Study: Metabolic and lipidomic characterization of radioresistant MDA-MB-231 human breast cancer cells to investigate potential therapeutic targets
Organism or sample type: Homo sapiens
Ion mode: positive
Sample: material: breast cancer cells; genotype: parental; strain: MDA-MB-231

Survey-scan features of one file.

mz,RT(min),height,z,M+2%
834.8,1.98,2.0e4,-,-
768.5,1.98,2.0e4,1,-
615.7,1.98,1.8e4,-,-
1072.1,1.98,1.8e4,-,-
796.6,1.98,1.7e4,-,-
1035.9,1.98,1.7e4,-,-
522.3,1.98,1.7e4,-,-
706.7,1.98,1.7e4,-,-
831.6,1.98,1.7e4,-,-
563.3,1.98,1.7e4,-,-
613.3,1.98,1.6e4,-,-
1056.4,1.98,1.5e4,-,-
1054.4,1.98,1.5e4,-,-
721.6,1.98,1.5e4,-,-
795.0,1.98,1.5e4,-,-
834.1,1.98,1.5e4,-,-
629.0,1.98,1.5e4,-,-
733.7,1.98,2.5e4,1,-
817.7,1.98,2.2e4,-,-
632.9,1.98,2.2e4,-,-
1043.0,1.98,1.9e4,-,-
730.6,1.98,1.5e4,-,-
612.3,1.98,1.5e4,-,-
600.9,1.98,1.5e4,-,-
585.1,1.99,3.0e4,1,-
818.0,1.99,2.7e4,-,-
746.7,1.99,2.7e4,-,-
762.2,1.99,2.6e4,-,-
985.2,1.99,2.4e4,-,-
833.0,1.99,2.3e4,-,-
1034.0,1.99,1.8e4,-,-
612.9,1.99,1.7e4,-,-
595.5,1.99,1.7e4,-,-
576.4,1.99,1.7e4,-,-
617.2,1.99,1.6e4,-,-
631.3,1.99,1.6e4,-,-
595.9,1.99,1.6e4,-,-
835.3,1.99,1.6e4,-,-
987.4,1.99,1.5e4,-,-
677.1,1.99,1.4e4,-,-
